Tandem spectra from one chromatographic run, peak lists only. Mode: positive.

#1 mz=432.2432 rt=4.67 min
#	mass	Abund
1	139.1156	20
2	146.0329	18
3	170.1026	35
4	180.1071	23
5	216.1087	100
6	217.1103	23
7	228.0500	51
8	229.0605	28
9	240.1088	21
10	242.1246	22
11	276.1266	15
12	293.2147	19
13	300.1284	32
14	308.1538	20
15	316.1615	23
16	351.1885	22
17	414.2344	40
18	432.2495	19

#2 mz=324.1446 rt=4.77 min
#	mass	Abund
1	93.0739	4
2	120.0842	6
3	121.0933	6
4	124.0801	13
5	138.0959	8
6	180.1065	100
7	181.1068	7
8	192.0396	10
9	194.0540	4
10	210.0473	16
11	212.0625	7
12	220.0335	14
13	228.0580	12
14	238.0429	27
15	240.0571	12
16	256.0512	31
17	257.0562	4
18	258.0666	13

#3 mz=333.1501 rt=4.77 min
#	mass	Abund
1	95.0911	4
2	117.0732	4
3	123.0493	3
4	133.1062	4
5	137.0647	3
6	138.0976	3
7	159.0006	3
8	167.0777	4
9	180.1054	10
10	181.1120	3
11	194.0662	4
12	228.0516	100
13	229.0541	10
14	230.0491	3
15	250.2182	3
16	315.0565	9
17	331.0829	6
18	331.2088	4

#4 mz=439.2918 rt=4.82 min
#	mass	Abund
1	85.0353	29
2	103.0809	27
3	107.0898	7
4	117.0964	8
5	123.0495	60
6	131.0746	100
7	132.0781	12
8	133.1042	11
9	137.0646	23
10	149.0991	8
11	159.1182	9
12	180.1057	10
13	243.2156	8
14	249.1882	18
15	277.1824	41
16	379.2126	12
17	437.2459	8
18	439.2921	16

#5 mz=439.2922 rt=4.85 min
#	mass	Abund
1	85.0335	18
2	103.0798	30
3	123.0504	18
4	131.0747	100
5	132.0798	13
6	137.0637	97
7	138.0672	11
8	149.0639	12
9	159.1228	10
10	180.1074	14
11	249.1920	12
12	250.1488	14
13	277.1845	21
14	308.0707	38
15	351.0901	36
16	351.1898	9
17	437.2193	15
18	439.2920	12

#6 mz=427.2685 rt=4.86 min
#	mass	Abund
1	133.1057	5
2	135.1228	4
3	137.0638	6
4	157.1065	6
5	159.1205	7
6	162.0588	4
7	171.1251	5
8	228.0502	11
9	256.0451	5
10	285.0698	4
11	314.1411	4
12	351.0812	4
13	353.2494	7
14	355.2668	6
15	371.2096	7
16	371.2564	6
17	425.2561	7
18	427.2675	100

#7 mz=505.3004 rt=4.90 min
#	mass	Abund
1	180.1058	2
2	355.2659	3
3	433.2796	67
4	434.2827	15
5	435.2868	2
6	503.3060	4
7	503.3345	5
8	505.3005	100

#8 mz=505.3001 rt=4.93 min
#	mass	Abund
1	119.0916	1
2	127.1179	1
3	135.1194	2
4	145.1066	1
5	147.1212	2
6	149.0995	2
7	171.1236	1
8	180.1057	3
9	255.1715	1
10	355.2672	2
11	433.2794	40
12	434.2821	14
13	435.2819	2
14	447.3002	3
15	502.3211	2
16	503.2659	2
17	503.3153	4
18	505.3003	100

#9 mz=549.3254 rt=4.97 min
#	mass	Abund
1	95.0914	1
2	147.0479	1
3	159.1212	1
4	355.2677	2
5	381.3114	1
6	399.3228	1
7	427.1886	1
8	429.2976	1
9	445.2040	2
10	455.3141	1
11	463.2207	1
12	477.3049	24
13	478.3069	9
14	491.3224	1
15	529.3501	2
16	546.3430	4
17	547.3602	23
18	549.3256	100

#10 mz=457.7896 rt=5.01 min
#	mass	Abund
1	107.0879	7
2	131.0795	6
3	135.1207	8
4	147.1209	11
5	149.1009	28
6	159.1214	13
7	161.1394	6
8	355.2644	22
9	387.2366	6
10	389.2528	100
11	413.2591	7
12	429.2265	6
13	431.2646	11
14	445.2003	6
15	447.2431	15
16	449.2769	11
17	455.2357	6
18	456.2490	6

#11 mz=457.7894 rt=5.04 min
#	mass	Abund
1	107.0917	10
2	121.1066	10
3	131.0749	10
4	135.1209	11
5	147.1207	7
6	149.1000	22
7	149.1369	8
8	159.1212	11
9	161.1362	6
10	175.1515	6
11	355.2644	20
12	389.2547	100
13	390.2624	8
14	429.2338	10
15	445.2057	9
16	447.2446	23
17	455.2440	6
18	456.2493	7

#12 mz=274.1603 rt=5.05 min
#	mass	Abund
1	105.0740	25
2	119.0899	18
3	121.1060	16
4	131.0906	18
5	133.1067	20
6	135.1227	25
7	159.1213	32
8	161.1377	20
9	183.1215	17
10	200.1197	28
11	206.1179	52
12	215.1247	100
13	224.1286	69
14	233.1336	29
15	253.1158	17
16	269.1064	18
17	269.1956	22
18	271.1243	17

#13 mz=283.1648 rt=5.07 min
#	mass	Abund
1	97.9726	11
2	105.0750	14
3	107.0903	14
4	145.1066	14
5	159.1218	20
6	161.1363	11
7	178.1021	12
8	187.1104	15
9	191.1107	10
10	196.1133	11
11	197.1126	16
12	200.1192	18
13	206.1190	49
14	215.1232	58
15	224.1280	100
16	233.1332	22
17	269.1076	19
18	271.1248	13

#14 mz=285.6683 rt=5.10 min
#	mass	Abund
1	81.0764	10
2	95.0907	12
3	105.0748	15
4	107.0910	14
5	119.0907	10
6	133.1053	13
7	159.1211	22
8	161.1355	13
9	187.1103	18
10	196.1138	12
11	197.1117	21
12	200.1185	23
13	206.1185	62
14	215.1234	83
15	224.1290	100
16	233.1332	34
17	269.1090	15
18	271.1262	12

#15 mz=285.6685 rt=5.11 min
#	mass	Abund
1	105.0741	19
2	107.0905	10
3	119.0918	12
4	133.1059	10
5	145.1049	18
6	147.1220	12
7	159.1222	27
8	161.1368	13
9	178.1015	11
10	187.1085	13
11	197.1125	17
12	200.1177	23
13	203.0646	11
14	203.1051	12
15	206.1187	53
16	215.1237	78
17	224.1289	100
18	233.1332	26

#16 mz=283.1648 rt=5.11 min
#	mass	Abund
1	95.0919	14
2	105.0742	16
3	107.0916	18
4	131.0897	15
5	145.1055	24
6	159.1215	33
7	161.1383	13
8	187.1099	12
9	196.1143	15
10	197.1127	25
11	200.1165	27
12	206.1179	64
13	215.1225	58
14	223.1221	14
15	224.1284	100
16	233.1331	33
17	251.1002	12
18	269.1104	13

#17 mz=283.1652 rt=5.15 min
#	mass	Abund
1	105.0747	13
2	107.0914	10
3	119.0901	9
4	145.1054	10
5	159.1215	17
6	161.1374	11
7	187.1101	11
8	196.1002	14
9	197.1127	13
10	200.1187	17
11	203.1048	10
12	206.1188	34
13	215.1237	76
14	223.1198	12
15	224.1286	100
16	232.1247	9
17	233.1340	23
18	269.1093	10

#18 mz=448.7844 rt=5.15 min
#	mass	Abund
1	95.0914	5
2	135.1224	7
3	147.1223	10
4	159.1207	16
5	161.1376	8
6	199.1515	5
7	255.2123	5
8	337.2543	5
9	355.2649	28
10	356.2688	10
11	373.2766	8
12	410.2627	5
13	411.2238	11
14	429.2343	32
15	430.2357	10
16	445.2307	9
17	446.2765	10
18	447.2433	100

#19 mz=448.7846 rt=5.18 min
#	mass	Abund
1	124.0807	36
2	135.1224	7
3	140.1116	21
4	147.1209	7
5	159.1216	14
6	161.1366	8
7	173.1367	6
8	253.1946	14
9	337.2576	7
10	355.2663	47
11	356.2690	18
12	373.2766	7
13	410.2628	8
14	411.2226	17
15	429.2335	41
16	430.2360	13
17	446.2727	16
18	447.2446	100

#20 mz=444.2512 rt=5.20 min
#	mass	Abund
1	120.0869	4
2	122.0645	20
3	124.0809	28
4	138.0961	100
5	139.0993	11
6	140.1110	26
7	159.1210	5
8	207.1524	18
9	208.1570	5
10	235.1470	8
11	251.1790	51
12	252.1812	9
13	253.1945	14
14	279.1748	10
15	355.2668	10
16	411.2222	4
17	429.2332	8
18	444.2513	19

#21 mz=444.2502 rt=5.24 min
#	mass	Abund
1	109.1062	10
2	122.0647	15
3	124.0806	24
4	138.0963	100
5	139.0989	12
6	140.1118	22
7	149.0993	9
8	159.1206	10
9	175.1158	8
10	207.1527	22
11	216.1089	8
12	235.1462	13
13	251.1801	56
14	317.1278	9
15	355.2629	11
16	429.2313	13
17	442.2142	18
18	444.2481	30

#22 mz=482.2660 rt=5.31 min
#	mass	Abund
1	86.1022	12
2	132.0865	7
3	158.1008	25
4	160.0810	9
5	162.1165	8
6	169.1372	13
7	176.1108	68
8	177.1144	11
9	188.1475	22
10	245.1678	17
11	279.1731	9
12	289.1938	66
13	290.1976	13
14	317.1821	33
15	335.1923	100
16	336.1961	19
17	353.2028	67
18	354.2055	9

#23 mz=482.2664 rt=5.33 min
#	mass	Abund
1	86.1026	7
2	128.0749	5
3	158.1003	12
4	160.0817	4
5	162.1169	10
6	169.1365	7
7	176.1106	30
8	188.1472	13
9	241.1604	15
10	245.1685	8
11	289.1942	26
12	290.1967	7
13	317.1826	27
14	318.1869	5
15	335.1921	100
16	336.1968	15
17	353.2024	61
18	354.2035	11

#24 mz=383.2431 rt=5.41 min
#	mass	Abund
1	72.0873	14
2	135.0864	15
3	149.1010	15
4	151.0797	47
5	163.0803	34
6	175.1155	16
7	247.2100	19
8	275.2030	33
9	292.2323	31
10	346.2770	79
11	347.2788	14
12	350.3079	100
13	363.3035	69
14	364.3046	16
15	367.3364	29
16	381.2654	25
17	381.3135	22
18	383.2433	99

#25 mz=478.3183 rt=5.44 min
#	mass	Abund
1	85.0341	30
2	95.0902	10
3	105.0740	12
4	131.0901	13
5	133.1064	15
6	144.1053	14
7	145.1062	14
8	149.0999	17
9	159.1218	12
10	201.1322	11
11	317.1812	30
12	335.1916	81
13	336.1967	13
14	353.2020	54
15	355.2634	10
16	475.2891	36
17	476.2925	13
18	478.3180	100

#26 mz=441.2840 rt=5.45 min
#	mass	Abund
1	119.0919	6
2	135.0863	6
3	135.1217	5
4	145.1074	5
5	147.1200	6
6	148.0066	7
7	149.1002	6
8	180.1060	7
9	203.1441	5
10	228.0533	9
11	251.1777	5
12	317.1844	15
13	335.1914	61
14	336.1964	9
15	337.2082	5
16	353.2041	52
17	354.2072	11
18	441.2843	100

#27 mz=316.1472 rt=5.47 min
#	mass	Abund
1	120.0861	5
2	121.0936	4
3	124.0806	15
4	138.0963	7
5	166.0910	5
6	178.0589	6
7	180.1059	100
8	181.1095	9
9	196.0684	7
10	204.0367	15
11	214.0785	5
12	222.0476	29
13	223.0499	3
14	224.0634	6
15	240.0582	37
16	241.0609	4
17	242.0718	5
18	258.0676	15

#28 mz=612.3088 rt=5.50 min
#	mass	Abund
1	124.0801	4
2	146.0618	6
3	180.1060	67
4	181.1100	8
5	202.0879	47
6	303.1731	34
7	304.1763	6
8	313.1552	100
9	314.1580	11
10	315.1704	4
11	325.1552	48
12	326.1583	6
13	347.1301	14
14	365.1414	14
15	367.1628	5
16	468.2499	5
17	490.2340	8
18	508.2133	9

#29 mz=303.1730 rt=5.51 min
#	mass	Abund
1	81.0741	11
2	95.0940	4
3	120.0870	8
4	121.0941	9
5	123.0458	4
6	124.0802	25
7	138.0965	14
8	162.0957	4
9	180.1059	100
10	181.1070	8
11	214.1237	5
12	223.1228	4
13	241.1303	4

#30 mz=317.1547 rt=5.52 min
#	mass	Abund
1	120.0858	5
2	121.0934	6
3	124.0807	10
4	138.0956	9
5	162.0963	3
6	178.0576	4
7	180.1059	100
8	181.1094	12
9	196.0681	6
10	204.0376	13
11	206.0522	12
12	214.0786	4
13	222.0475	19
14	224.0631	18
15	240.0576	30
16	241.0620	3
17	242.0732	16
18	258.0676	10

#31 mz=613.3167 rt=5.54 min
#	mass	Abund
1	180.1060	96
2	181.1095	12
3	202.0878	51
4	303.1736	37
5	304.1769	7
6	313.1552	100
7	314.1587	10
8	315.1706	21
9	325.1552	51
10	327.1699	7
11	329.1211	6
12	347.1306	19
13	349.1455	7
14	365.1411	16
15	367.1584	10
16	454.2029	6
17	490.2328	6
18	508.2141	13

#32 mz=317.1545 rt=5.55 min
#	mass	Abund
1	120.0861	6
2	121.0929	6
3	124.0802	11
4	138.0954	9
5	166.0913	3
6	178.0578	5
7	180.1060	100
8	181.1093	10
9	196.0691	7
10	204.0370	13
11	206.0526	9
12	214.0789	4
13	222.0472	25
14	224.0631	14
15	240.0580	30
16	241.0611	3
17	242.0732	11
18	258.0677	11

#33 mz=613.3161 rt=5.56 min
#	mass	Abund
1	146.0622	6
2	180.1061	84
3	181.1094	8
4	202.0876	48
5	303.1734	38
6	304.1765	8
7	313.1553	100
8	314.1588	13
9	315.1697	11
10	325.1554	52
11	326.1590	7
12	329.1206	6
13	343.1685	6
14	347.1306	21
15	365.1410	18
16	367.1587	7
17	490.2329	8
18	508.2138	11

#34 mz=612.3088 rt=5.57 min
#	mass	Abund
1	124.0806	6
2	146.0625	7
3	180.1059	100
4	181.1090	11
5	202.0875	48
6	303.1733	41
7	304.1761	8
8	313.1551	94
9	314.1587	11
10	325.1549	44
11	329.1203	7
12	343.1675	6
13	347.1304	24
14	365.1407	22
15	367.1592	9
16	468.2509	6
17	490.2330	8
18	508.2132	12

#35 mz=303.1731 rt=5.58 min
#	mass	Abund
1	93.0779	3
2	95.0916	6
3	96.0839	2
4	109.1097	3
5	119.0915	4
6	120.0848	6
7	121.0938	6
8	124.0796	24
9	125.0826	2
10	136.1186	2
11	138.0955	13
12	147.1216	3
13	159.1203	3
14	162.0954	6
15	163.1535	2
16	165.1697	2
17	180.1065	100
18	181.1093	7

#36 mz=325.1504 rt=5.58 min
#	mass	Abund
1	120.0850	5
2	121.0929	3
3	124.0811	11
4	134.1042	2
5	138.0961	8
6	159.1181	2
7	166.0898	7
8	180.1064	100
9	181.1083	9
10	196.0693	3
11	204.0359	7
12	206.0532	9
13	222.0480	17
14	224.0643	12
15	240.0593	16
16	242.0741	13
17	258.0676	5
18	319.1103	3

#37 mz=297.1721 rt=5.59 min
#	mass	Abund
1	108.0846	10
2	110.0644	29
3	120.0847	12
4	123.0499	12
5	124.0789	11
6	125.0882	29
7	126.0956	28
8	131.0781	100
9	136.0793	14
10	154.0808	53
11	164.0749	24
12	166.0906	97
13	167.0940	15
14	168.1060	11
15	179.0986	19
16	180.1061	83
17	203.1162	12
18	271.1441	18

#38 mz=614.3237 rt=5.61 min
#	mass	Abund
1	148.0780	7
2	180.1061	98
3	181.1094	11
4	202.0875	67
5	303.1735	24
6	313.1551	100
7	314.1575	14
8	315.1701	35
9	325.1550	50
10	326.1579	9
11	327.1700	11
12	347.1311	12
13	349.1460	10
14	365.1407	11
15	367.1570	16
16	490.2325	5
17	508.2123	7
18	510.2286	8

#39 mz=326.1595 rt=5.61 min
#	mass	Abund
1	100.1158	5
2	120.0857	4
3	121.0923	5
4	124.0814	6
5	138.0954	6
6	166.0907	7
7	180.1060	100
8	181.1111	9
9	204.0349	4
10	206.0515	13
11	222.0472	6
12	224.0625	20
13	240.0563	8
14	242.0732	17
15	258.0686	5
16	268.1244	4
17	297.1743	4
18	298.1354	4

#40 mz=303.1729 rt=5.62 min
#	mass	Abund
1	81.0760	12
2	83.0880	6
3	95.0922	13
4	106.0776	6
5	109.1067	12
6	119.0901	5
7	120.0867	9
8	121.0950	8
9	123.0832	6
10	124.0824	24
11	133.1049	8
12	138.0951	22
13	147.1193	9
14	165.1662	8
15	180.1064	100

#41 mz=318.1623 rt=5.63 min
#	mass	Abund
1	95.0907	7
2	97.1065	5
3	107.0899	5
4	120.0869	6
5	121.0941	7
6	124.0802	9
7	137.0646	12
8	138.0960	12
9	180.1061	100
10	181.1101	10
11	196.0691	7
12	204.0372	10
13	206.0527	14
14	222.0479	19
15	224.0632	22
16	240.0586	24
17	242.0739	17
18	258.0677	10

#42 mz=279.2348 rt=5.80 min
#	mass	Abund
1	81.0758	27
2	93.0747	38
3	95.0913	30
4	105.0748	33
5	107.0904	32
6	109.1061	43
7	119.0908	26
8	130.0526	29
9	135.1205	36
10	147.1212	47
11	161.1366	26
12	171.0903	26
13	177.0887	39
14	184.0957	24
15	225.1366	100
16	257.1093	25
17	267.1289	26
18	271.1254	49

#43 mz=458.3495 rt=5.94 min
#	mass	Abund
1	85.0348	51
2	121.1076	12
3	135.1236	22
4	144.1067	19
5	147.1213	13
6	149.1010	41
7	149.1373	13
8	151.1185	14
9	175.1522	14
10	189.1320	14
11	315.2544	24
12	335.1923	12
13	354.2042	12
14	367.2171	12
15	414.2732	16
16	456.2260	21
17	456.3325	32
18	458.3502	100

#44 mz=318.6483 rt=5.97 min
#	mass	Abund
1	105.0759	14
2	107.0912	19
3	119.0894	13
4	145.1066	19
5	192.0372	13
6	202.0200	20
7	210.0480	20
8	220.0302	20
9	222.0109	16
10	238.0440	36
11	246.0110	26
12	254.0342	12
13	256.0518	27
14	264.0208	41
15	265.0247	11
16	282.0316	100
17	283.0391	13
18	300.0414	15

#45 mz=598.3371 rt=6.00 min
#	mass	Abund
1	146.0642	49
2	147.0666	6
3	159.1205	4
4	162.0596	100
5	163.0631	11
6	180.1061	19
7	190.0538	67
8	191.0571	7
9	208.0641	96
10	209.0673	13
11	245.1562	6
12	297.1260	6
13	303.1747	3
14	311.1424	6
15	337.2575	4
16	355.2656	83
17	356.2684	23
18	595.3456	3

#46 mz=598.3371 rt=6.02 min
#	mass	Abund
1	146.0645	25
2	147.0672	3
3	162.0594	100
4	163.0621	9
5	180.1044	10
6	190.0540	57
7	191.0572	7
8	208.0642	84
9	209.0680	12
10	213.1679	3
11	245.1594	4
12	297.1277	7
13	303.1745	3
14	311.1408	8
15	319.2473	3
16	337.2543	3
17	355.2654	67
18	356.2691	23

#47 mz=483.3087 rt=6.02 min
#	mass	Abund
1	95.0915	3
2	107.0915	3
3	149.1011	13
4	150.1020	3
5	173.1366	3
6	180.1067	3
7	189.1322	10
8	209.1189	3
9	228.0529	3
10	317.1775	3
11	333.2453	11
12	335.1896	6
13	353.2030	6
14	417.1971	2
15	437.2657	2
16	480.3226	3
17	481.2956	7
18	483.3098	100

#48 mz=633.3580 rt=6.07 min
#	mass	Abund
1	85.0335	8
2	91.0601	3
3	117.0751	3
4	119.0907	3
5	122.0307	2
6	129.0733	3
7	130.0907	11
8	144.1061	8
9	145.1054	5
10	148.0993	3
11	164.0413	4
12	274.1139	5
13	411.2521	6
14	412.2590	3
15	472.3410	3
16	563.3779	18
17	564.3773	5
18	633.3578	100

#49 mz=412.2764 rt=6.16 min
#	mass	Abund
1	95.0908	10
2	109.1065	10
3	121.1061	7
4	135.1215	16
5	147.1213	10
6	149.1373	11
7	161.1370	14
8	163.1528	8
9	175.1524	8
10	215.1836	11
11	221.1575	9
12	243.2139	7
13	247.1730	9
14	261.1893	9
15	275.2036	7
16	357.2814	100
17	358.2844	25
18	395.2284	12

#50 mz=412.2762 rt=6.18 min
#	mass	Abund
1	107.0905	9
2	109.1061	11
3	121.1060	8
4	133.1055	11
5	135.1216	17
6	147.1213	12
7	149.1366	12
8	161.1378	14
9	163.1520	10
10	175.1536	9
11	215.1828	10
12	243.2134	10
13	247.1732	13
14	261.1889	9
15	275.2034	11
16	357.2812	100
17	358.2844	26
18	395.2290	12

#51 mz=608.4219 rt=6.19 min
#	mass	Abund
1	135.1214	3
2	195.1417	4
3	221.1574	3
4	275.2041	4
5	339.2712	4
6	357.2813	100
7	358.2851	28
8	359.2883	4
9	403.2694	4
10	413.2390	5
11	429.2339	4
12	431.2494	20
13	432.2524	6
14	447.2433	13
15	449.2594	45
16	450.2629	13
17	467.2690	18
18	468.2730	5

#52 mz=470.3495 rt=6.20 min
#	mass	Abund
1	85.0343	41
2	93.0753	4
3	95.0907	5
4	107.0906	6
5	121.1062	16
6	133.1062	5
7	135.1216	15
8	144.1065	12
9	147.1208	7
10	149.1366	7
11	161.1369	5
12	241.1994	4
13	259.2089	7
14	277.2195	32
15	278.2234	7
16	361.2399	8
17	379.2500	13
18	470.3498	100

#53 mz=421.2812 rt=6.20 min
#	mass	Abund
1	93.0752	9
2	109.1053	7
3	121.1056	6
4	123.1202	6
5	133.1050	10
6	135.1217	11
7	147.1211	9
8	149.1009	100
9	149.1383	8
10	150.1048	7
11	151.0823	7
12	161.1369	8
13	171.1198	5
14	177.1683	5
15	189.1289	7
16	203.1455	6
17	357.2800	15
18	411.1932	7

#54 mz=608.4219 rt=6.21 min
#	mass	Abund
1	195.1418	4
2	215.1837	4
3	247.1723	4
4	275.2042	4
5	339.2700	4
6	357.2812	100
7	358.2845	26
8	359.2856	3
9	403.2700	4
10	413.2396	5
11	431.2488	19
12	432.2518	6
13	447.2441	14
14	448.2477	4
15	449.2598	42
16	450.2626	12
17	467.2696	18
18	468.2729	4

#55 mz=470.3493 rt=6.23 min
#	mass	Abund
1	85.0342	46
2	95.0912	9
3	107.0899	5
4	121.1059	15
5	133.1066	5
6	135.1211	16
7	144.1063	16
8	147.1214	7
9	149.1364	8
10	159.1214	6
11	161.1380	6
12	241.1997	5
13	259.2091	8
14	277.2191	35
15	278.2227	8
16	361.2389	11
17	379.2514	10
18	470.3495	100

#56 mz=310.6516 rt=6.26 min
#	mass	Abund
1	119.0918	9
2	123.0490	31
3	145.1060	13
4	147.1219	13
5	159.1213	10
6	184.0104	12
7	186.0257	19
8	202.0199	23
9	204.0366	15
10	220.0317	28
11	222.0477	21
12	230.0167	29
13	238.0418	34
14	240.0570	20
15	248.0259	61
16	266.0374	100
17	267.0400	10
18	284.0467	12

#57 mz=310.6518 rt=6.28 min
#	mass	Abund
1	123.0490	32
2	145.1059	9
3	147.1208	9
4	159.1216	11
5	184.0114	12
6	186.0271	18
7	202.0217	26
8	204.0371	16
9	220.0315	34
10	222.0483	25
11	230.0157	26
12	238.0416	39
13	239.1859	9
14	240.0580	24
15	248.0266	69
16	266.0371	100
17	267.0401	14
18	284.0462	15

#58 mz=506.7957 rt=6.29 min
#	mass	Abund
1	147.1207	11
2	151.0795	11
3	192.0703	12
4	230.0160	27
5	245.1571	10
6	248.0245	38
7	266.0367	88
8	267.0396	11
9	311.1524	11
10	355.2647	100
11	356.2690	30
12	357.2810	59
13	358.2828	12
14	411.2191	10
15	429.2335	23
16	431.2491	14
17	447.2447	21
18	449.2562	22

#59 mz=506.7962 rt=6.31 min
#	mass	Abund
1	147.1198	11
2	151.0770	14
3	230.0165	22
4	248.0247	70
5	266.0371	86
6	267.0370	15
7	284.0475	12
8	355.2657	100
9	356.2690	32
10	357.2783	51
11	358.2808	16
12	411.2254	19
13	413.2391	13
14	429.2353	16
15	431.2486	17
16	447.2402	14
17	449.2600	28
18	465.2539	12

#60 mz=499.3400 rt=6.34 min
#	mass	Abund
1	123.0489	1
2	126.0261	2
3	333.2394	2
4	461.2935	12
5	461.7940	6
6	462.2982	2
7	479.3134	3
8	496.3055	1
9	497.3124	48
10	497.8060	19
11	499.3402	100

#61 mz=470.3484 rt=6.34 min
#	mass	Abund
1	85.0347	26
2	107.0903	11
3	109.1068	8
4	121.1072	18
5	131.0780	8
6	133.1048	11
7	135.1219	21
8	144.1065	11
9	149.1386	8
10	161.1380	9
11	277.2202	28
12	278.2202	10
13	299.2611	9
14	361.2401	10
15	379.2484	10
16	467.3089	11
17	468.2977	7
18	470.3487	100

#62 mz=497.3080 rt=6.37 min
#	mass	Abund
1	95.0905	6
2	103.0816	3
3	109.1054	5
4	126.0263	3
5	135.1212	4
6	184.0788	6
7	275.2047	4
8	333.2451	13
9	357.2852	4
10	367.2218	5
11	449.2575	6
12	461.2942	10
13	462.2951	5
14	479.3092	8
15	481.3229	8
16	494.3022	3
17	495.3022	47
18	497.3131	100

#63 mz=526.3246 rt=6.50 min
#	mass	Abund
1	103.0796	3
2	126.0260	4
3	131.0749	16
4	137.1028	2
5	142.0294	2
6	149.0981	2
7	165.0948	18
8	166.0984	2
9	181.0855	2
10	222.1306	3
11	230.1208	2
12	374.2411	2
13	490.3139	32
14	490.8167	18
15	491.3109	5
16	491.8213	2
17	524.2787	2
18	526.3240	100

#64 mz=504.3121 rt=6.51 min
#	mass	Abund
1	95.0907	3
2	103.0787	3
3	131.0748	19
4	133.1049	3
5	135.1230	2
6	160.0596	2
7	184.0768	3
8	201.1013	4
9	230.1207	4
10	259.1410	3
11	277.1803	2
12	468.3022	41
13	468.8006	17
14	469.3055	8
15	501.3126	4
16	501.3520	13
17	502.3577	10
18	504.3108	100

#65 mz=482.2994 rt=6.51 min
#	mass	Abund
1	131.0740	11
2	149.1017	17
3	165.0957	5
4	174.0994	3
5	184.0772	4
6	189.1323	8
7	201.1044	4
8	259.1463	4
9	333.2461	4
10	397.2746	5
11	411.3303	3
12	446.2881	33
13	446.7862	15
14	447.2892	7
15	463.2866	10
16	479.2825	11
17	480.2898	7
18	482.2996	100

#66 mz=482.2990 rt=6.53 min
#	mass	Abund
1	107.0908	3
2	131.0755	5
3	133.1066	3
4	149.1009	9
5	149.1356	3
6	201.1010	3
7	230.1199	4
8	308.2985	5
9	329.2157	3
10	411.3309	3
11	446.2896	24
12	446.7849	11
13	447.2921	5
14	463.2780	5
15	479.2832	6
16	480.2868	3
17	480.3332	4
18	482.2980	100

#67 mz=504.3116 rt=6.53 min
#	mass	Abund
1	99.0832	2
2	103.0797	4
3	131.0753	10
4	165.0936	2
5	181.0826	3
6	184.0764	2
7	201.1009	3
8	217.1259	2
9	230.1207	4
10	259.1421	3
11	291.1692	3
12	468.3011	33
13	468.8042	21
14	469.3011	4
15	501.3181	4
16	501.3588	16
17	502.3568	13
18	504.3110	100

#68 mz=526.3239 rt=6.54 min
#	mass	Abund
1	117.0947	3
2	131.0751	6
3	142.0300	2
4	165.0959	14
5	189.1148	2
6	201.1022	4
7	230.1193	4
8	267.1387	2
9	269.1666	2
10	284.1592	2
11	403.2331	2
12	461.7903	2
13	490.3128	25
14	490.8154	14
15	491.3189	3
16	523.3101	2
17	523.3549	2
18	526.3243	100

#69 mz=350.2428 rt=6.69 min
#	mass	Abund
1	95.0909	26
2	123.0492	100
3	168.1043	19
4	177.1076	43
5	186.1127	20
6	193.1240	65
7	202.1271	31
8	231.0959	20
9	261.1046	23
10	311.1855	23
11	311.2280	23
12	316.2213	22
13	325.2251	29
14	325.7307	18
15	332.2319	50
16	335.1900	70
17	336.1939	28
18	337.2019	19

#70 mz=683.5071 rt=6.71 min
#	mass	Abund
1	242.2849	2
2	279.2278	1
3	337.2054	1
4	343.2265	1
5	351.2575	1
6	353.1784	1
7	353.2711	1
8	355.2319	1
9	357.2162	1
10	383.1889	1
11	680.4322	3
12	680.9353	3
13	681.3479	1
14	681.4247	1
15	681.4856	3
16	681.8903	1
17	681.9451	1
18	683.5071	100

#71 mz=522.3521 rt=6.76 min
#	mass	Abund
1	86.1028	4
2	104.1115	21
3	125.0051	3
4	131.0759	8
5	184.0775	100
6	185.0807	8
7	258.1151	4
8	339.2943	6
9	340.2924	2
10	504.3490	5
11	519.3090	8
12	519.8043	2
13	520.3204	3
14	522.3545	30

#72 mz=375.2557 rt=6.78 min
#	mass	Abund
1	95.0911	4
2	123.0500	2
3	135.1222	3
4	149.0649	3
5	151.0800	100
6	152.0822	12
7	163.0794	3
8	165.0959	3
9	173.1023	3
10	175.1525	3
11	177.0955	9
12	189.0944	5
13	191.1095	22
14	193.1628	3
15	203.1089	3
16	205.1249	7
17	337.2041	4
18	355.2155	4

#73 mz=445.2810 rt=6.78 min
#	mass	Abund
1	109.1074	10
2	135.1215	9
3	149.0999	32
4	151.0799	10
5	159.1215	7
6	165.0947	6
7	174.0966	9
8	189.1304	25
9	191.1110	6
10	194.1092	11
11	201.1038	10
12	223.1317	9
13	230.1225	10
14	259.1448	8
15	409.2693	33
16	409.7722	26
17	425.3454	14
18	445.2801	100

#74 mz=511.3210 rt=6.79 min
#	mass	Abund
1	117.0967	2
2	131.0752	3
3	151.0787	2
4	175.1370	2
5	180.1075	2
6	184.0750	2
7	201.1695	1
8	301.1535	2
9	319.2404	2
10	353.2028	1
11	419.2217	2
12	475.3095	8
13	475.8094	5
14	476.3101	2
15	482.3176	3
16	482.8137	2
17	509.2912	6
18	511.3198	100

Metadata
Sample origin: Mus musculus
Instrument: impact
This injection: treatment: Trypanosoma cruzi infection (CL+Luc); health: Chagas disease (infected); infection phase: post; material: feces; method: LC-MS C18 positive ESI, maXis Impact; extract: 50% methanol; time: day 35 post-infection; latitude and longitude as deposited: 32.84 N, 117.26 W
